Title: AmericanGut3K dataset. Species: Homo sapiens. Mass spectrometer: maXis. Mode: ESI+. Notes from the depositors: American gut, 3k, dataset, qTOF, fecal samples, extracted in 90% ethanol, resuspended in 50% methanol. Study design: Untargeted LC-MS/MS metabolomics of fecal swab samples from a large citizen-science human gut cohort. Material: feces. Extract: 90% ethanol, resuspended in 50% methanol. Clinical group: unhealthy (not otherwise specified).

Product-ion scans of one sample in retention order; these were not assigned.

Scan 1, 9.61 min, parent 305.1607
270.1467; 11
303.2985; 6
305.1566; 100

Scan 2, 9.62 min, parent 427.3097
90.9761; 100
158.9618; 35
188.1076; 54
197.0117; 46
205.1077; 43
208.8894; 53
242.2861; 35
297.1257; 50
355.1519; 43
366.9900; 43

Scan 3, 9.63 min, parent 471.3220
107.9682; 58
235.1540; 43
313.0252; 49
348.2206; 42
359.8896; 55
362.9456; 57
371.2437; 40
405.0424; 83
468.1791; 81
469.2141; 100

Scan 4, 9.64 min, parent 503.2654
353.2318; 23
411.2665; 25
414.8136; 24
436.9338; 27
456.3841; 31
457.2034; 34
457.2855; 61
461.2415; 29
501.1087; 32
501.3352; 100

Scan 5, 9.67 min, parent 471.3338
101.0589; 7
115.0724; 8
131.0103; 6
283.1795; 15
378.3924; 6
388.9764; 6
411.1483; 5
441.3617; 6
468.2455; 6
471.3271; 100

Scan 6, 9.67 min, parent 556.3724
87.0421; 52
289.1852; 57
355.0847; 100
373.3055; 53
513.2291; 57
553.0115; 67
553.3670; 88
553.8523; 63
554.3186; 97
554.4250; 100

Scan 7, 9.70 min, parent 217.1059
80.9486; 27
133.9273; 5
149.0952; 7
204.1914; 10
215.1707; 4
217.1070; 100

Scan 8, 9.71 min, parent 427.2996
151.0788; 6
191.9097; 7
260.1315; 5
331.1175; 7
341.9168; 7
360.9395; 7
364.9041; 8
387.2292; 7
425.2924; 6
427.3041; 100

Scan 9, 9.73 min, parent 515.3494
99.1185; 8
174.1305; 9
292.9711; 6
311.1330; 6
411.2820; 8
412.2919; 6
469.3093; 13
512.5037; 7
513.3656; 10
515.3531; 100

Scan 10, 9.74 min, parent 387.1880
119.0734; 40
197.0727; 40
218.9182; 37
219.0723; 31
221.0809; 38
315.0468; 35
329.6726; 41
341.1942; 100
371.2243; 45
385.2613; 80

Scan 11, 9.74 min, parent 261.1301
90.9765; 4
124.0898; 6
261.1310; 100

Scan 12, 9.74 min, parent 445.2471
90.9736; 9
107.9691; 10
294.0785; 5
341.1950; 11
354.1903; 7
399.2351; 14
442.3328; 10
443.2618; 12
443.3264; 28
445.2426; 100

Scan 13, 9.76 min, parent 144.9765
121.9658; 100
131.9611; 12

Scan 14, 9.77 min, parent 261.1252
90.9762; 8
135.0018; 7
135.0906; 5
210.8879; 9
233.9034; 8
243.0814; 7
252.9017; 6
261.1282; 100

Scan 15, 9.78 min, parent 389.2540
126.9574; 8
164.1084; 9
177.1097; 8
341.1860; 12
343.2182; 7
371.2272; 9
386.2771; 8
387.1967; 100
387.2328; 26
389.2486; 13

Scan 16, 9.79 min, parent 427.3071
80.9457; 5
90.9745; 8
146.9097; 4
302.9673; 3
358.2384; 8
421.1003; 5
425.2061; 13
425.2834; 4
425.4927; 8
427.3023; 100

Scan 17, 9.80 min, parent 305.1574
113.0592; 10
162.9902; 8
167.1073; 11
249.2316; 7
289.1790; 8
303.1400; 13
305.1586; 100

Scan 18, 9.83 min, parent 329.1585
158.9677; 16
170.2181; 10
207.1156; 8
217.8864; 13
230.8634; 8
261.0720; 9
281.9059; 12
312.2373; 9
327.3871; 9
329.1610; 100

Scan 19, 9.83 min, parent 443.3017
87.0446; 31
140.9788; 22
169.0407; 26
279.1226; 26
283.1424; 24
380.7834; 24
399.2362; 36
441.2903; 27
441.3651; 42
443.3017; 100

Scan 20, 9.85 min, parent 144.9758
116.9711; 7
121.9661; 100
131.9612; 20

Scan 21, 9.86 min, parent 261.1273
194.0223; 3
261.1309; 100

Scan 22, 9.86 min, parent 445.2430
80.9417; 5
275.0809; 5
295.0947; 5
314.2048; 5
353.2352; 4
369.2249; 5
407.0211; 7
443.2988; 13
443.3407; 15
445.2422; 100

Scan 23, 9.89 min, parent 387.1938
87.0441; 18
137.0553; 20
145.0383; 25
192.8950; 22
283.2636; 20
304.9867; 20
341.2124; 19
385.2556; 100
385.2970; 45
385.4631; 20

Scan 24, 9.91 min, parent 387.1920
90.9780; 11
201.1174; 10
218.9266; 19
283.1480; 13
300.1151; 10
341.1975; 28
371.1068; 10
371.2323; 17
384.4515; 10
385.2560; 100

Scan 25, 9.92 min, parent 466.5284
90.9770; 34
163.1484; 41
183.2119; 31
239.1498; 100
347.1837; 31
363.9147; 31
365.2293; 28
382.9769; 28
407.2850; 34
464.5135; 37

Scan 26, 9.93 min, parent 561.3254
515.3351; 4
559.3830; 47
559.5177; 100
561.3239; 52

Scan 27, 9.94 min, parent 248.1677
124.0867; 100
139.9794; 5
148.0876; 30
165.1147; 4
206.1389; 5
237.8902; 6

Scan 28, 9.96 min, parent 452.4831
99.0788; 7
256.2711; 8
305.2544; 10
382.9997; 9
383.4000; 13
397.1805; 7
431.0189; 8
449.4757; 8
450.2413; 8
452.4816; 100

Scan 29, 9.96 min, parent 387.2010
189.1901; 6
229.0082; 7
242.1534; 6
260.9503; 5
293.7898; 6
341.1906; 13
371.1576; 6
385.2588; 33
385.2939; 11
387.1967; 100

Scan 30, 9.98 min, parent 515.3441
90.0566; 74
107.9663; 77
158.9577; 56
210.1129; 58
296.1838; 63
388.7619; 49
428.3087; 58
445.2452; 100
469.3093; 51
489.8033; 58

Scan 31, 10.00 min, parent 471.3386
200.9326; 66
237.1127; 47
343.0053; 57
423.3331; 47
430.9969; 100
468.3508; 51
468.5377; 98
469.2211; 45
469.3062; 51
469.3268; 68

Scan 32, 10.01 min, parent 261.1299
90.9771; 6
91.9802; 6
124.0504; 8
202.1242; 6
232.1399; 4
233.9017; 5
261.1312; 100

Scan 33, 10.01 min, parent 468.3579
122.9347; 10
235.1134; 9
240.1536; 9
402.9555; 11
425.2484; 13
465.3266; 9
465.4572; 9
466.2573; 10
466.3710; 13
466.5428; 100

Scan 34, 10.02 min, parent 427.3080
90.9757; 5
125.0538; 8
247.8881; 7
337.0119; 6
365.2002; 10
380.3228; 10
386.9839; 7
406.0710; 5
425.3434; 7
427.3035; 100

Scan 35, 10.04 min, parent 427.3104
165.0913; 11
168.0464; 13
171.1384; 8
221.0767; 8
224.0959; 9
284.0463; 9
349.2025; 13
380.3333; 15
418.0975; 10
427.3057; 100

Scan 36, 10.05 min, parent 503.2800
216.9202; 3
254.1926; 3
386.9722; 3
437.2295; 3
457.2716; 5
458.2669; 4
462.9927; 6
501.3405; 5
501.5071; 3
503.2797; 100

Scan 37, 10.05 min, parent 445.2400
166.0622; 6
210.9742; 5
253.1398; 5
354.2366; 5
381.3200; 5
391.1444; 6
399.2318; 19
443.2378; 5
443.2958; 10
445.2398; 100

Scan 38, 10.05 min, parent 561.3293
241.1807; 4
330.8495; 5
493.2445; 5
513.3207; 8
515.3148; 9
559.3405; 7
559.3826; 35
559.4643; 8
559.5157; 100
561.3301; 96

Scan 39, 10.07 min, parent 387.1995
207.1609; 4
244.0018; 4
287.2308; 4
304.9771; 4
341.1892; 7
367.6547; 5
371.2282; 4
381.6967; 4
385.2583; 40
387.1991; 100

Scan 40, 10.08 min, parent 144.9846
103.9543; 4
121.9666; 100
131.9610; 14
144.9844; 46

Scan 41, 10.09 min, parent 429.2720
82.9435; 6
226.9500; 13
230.0477; 7
292.9858; 6
295.9898; 7
309.2788; 9
400.3147; 7
415.2193; 8
427.1979; 5
427.3023; 100

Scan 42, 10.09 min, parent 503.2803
226.9464; 7
233.1141; 7
378.9873; 6
457.2440; 6
458.2636; 6
459.2294; 7
501.2394; 7
501.3244; 31
501.3922; 12
503.2877; 100

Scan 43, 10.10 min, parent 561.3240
282.2711; 7
330.8479; 13
435.9126; 6
474.4818; 7
515.3201; 7
520.9845; 6
544.5160; 6
559.3809; 94
559.5157; 100
561.3290; 96

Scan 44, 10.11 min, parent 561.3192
201.7674; 4
279.1662; 5
399.2388; 5
417.2849; 5
515.3185; 9
559.3798; 57
559.5178; 100
561.3237; 58

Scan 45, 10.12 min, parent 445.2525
243.1068; 46
277.2461; 45
302.2578; 34
341.1994; 68
385.9982; 23
400.2253; 26
422.9851; 26
443.2747; 69
443.2956; 94
443.3347; 100

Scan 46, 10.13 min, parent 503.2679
133.0996; 42
171.0166; 48
313.0217; 43
387.2531; 55
438.1561; 43
445.2374; 45
457.2781; 100
458.2798; 80
459.1263; 45
500.3551; 51

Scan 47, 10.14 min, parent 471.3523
87.0437; 56
157.0018; 100
221.0085; 44
283.1772; 64
354.8148; 38
386.9737; 95
451.3495; 49
468.3481; 44
468.5469; 61
469.3073; 74

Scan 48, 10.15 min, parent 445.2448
80.9471; 5
177.1169; 5
189.1124; 6
226.9524; 5
306.9068; 4
307.0379; 5
308.9453; 5
399.2404; 11
443.3000; 29
445.2426; 100

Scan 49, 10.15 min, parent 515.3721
85.0991; 66
133.0624; 70
167.0366; 66
214.1537; 64
256.1373; 84
259.1264; 66
313.0291; 77
331.1529; 68
353.2423; 64
411.2790; 100

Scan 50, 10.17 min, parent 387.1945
87.0372; 21
89.0577; 23
90.9750; 23
105.0705; 21
328.9705; 34
341.1987; 55
366.9907; 16
384.0001; 17
385.2130; 46
385.2505; 100

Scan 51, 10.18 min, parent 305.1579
80.9477; 5
243.1026; 5
246.2282; 10
299.9604; 6
303.1135; 5
303.1407; 11
305.1575; 100

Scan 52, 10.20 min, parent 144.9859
121.9663; 100
131.9619; 15

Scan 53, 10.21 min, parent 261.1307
87.0467; 5
90.9774; 14
127.0357; 4
164.1082; 5
188.1545; 5
203.1520; 7
261.1292; 100

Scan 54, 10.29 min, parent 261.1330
92.9771; 100
133.0654; 84
179.0664; 72
230.8775; 56
231.0221; 72
233.9052; 91

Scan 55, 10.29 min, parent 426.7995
90.9756; 100
189.0743; 15
197.1072; 8
261.0755; 12
284.9753; 9
361.1350; 11
367.1785; 8
424.2144; 13
424.4885; 17

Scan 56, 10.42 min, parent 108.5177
77.0003; 15
77.9968; 26
86.0068; 48
87.0048; 62
90.9490; 12
94.0113; 20
95.0116; 25
96.0094; 100
99.9472; 45
106.0147; 13

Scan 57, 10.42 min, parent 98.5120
78.9973; 5
87.0044; 51
88.0043; 30
90.9474; 9
96.0093; 100
97.0091; 76

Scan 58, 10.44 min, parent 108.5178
77.9988; 12
86.0054; 22
87.0041; 100
95.0117; 31
96.0104; 95
98.0167; 14
99.9481; 13
105.0143; 18
106.0124; 15
107.0045; 11

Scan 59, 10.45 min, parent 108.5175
77.9998; 8
86.0075; 34
87.0046; 86
88.0041; 14
90.9478; 12
95.0124; 29
96.0090; 100
97.0101; 19
97.9517; 15
98.0148; 17

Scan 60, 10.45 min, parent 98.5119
77.9995; 11
87.0042; 89
88.0049; 17
90.9482; 5
95.0112; 4
96.0099; 100
97.0097; 61

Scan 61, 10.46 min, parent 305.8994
208.8818; 30
226.8937; 43
240.8680; 22
253.8795; 20
254.8855; 21
258.8851; 38
264.8702; 39
281.8892; 30
282.8814; 100
284.8842; 22

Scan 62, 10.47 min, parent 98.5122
77.9990; 6
78.9999; 10
86.0059; 5
87.0043; 97
88.0050; 15
90.9478; 10
96.0092; 100
97.0092; 80

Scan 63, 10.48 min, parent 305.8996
208.8799; 30
226.8931; 51
253.8814; 18
253.9075; 15
254.8893; 13
258.8916; 16
264.8729; 18
280.8870; 17
281.8796; 24
282.8846; 100

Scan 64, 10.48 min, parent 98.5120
78.0015; 8
86.0075; 5
87.0042; 100
88.0042; 5
88.9533; 4
90.9474; 8
95.0129; 4
96.0093; 81
97.0095; 40

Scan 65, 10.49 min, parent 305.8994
190.8722; 24
208.8806; 17
226.8917; 41
246.8693; 15
253.8810; 21
254.8860; 22
258.8848; 15
264.8706; 33
282.8824; 100
296.9108; 19

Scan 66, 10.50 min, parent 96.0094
77.9992; 9
86.0042; 11
87.0029; 64
90.9506; 11
91.9512; 7
93.9053; 8
96.0100; 100

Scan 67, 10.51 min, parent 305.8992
180.8885; 14
190.8733; 36
208.8851; 32
226.8933; 69
253.8812; 23
254.8906; 37
264.8733; 41
281.8749; 20
282.8816; 100
283.8852; 13

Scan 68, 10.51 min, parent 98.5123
77.9991; 4
82.9962; 4
86.0077; 5
87.0046; 98
88.0045; 7
90.9484; 4
96.0091; 100
97.0101; 13
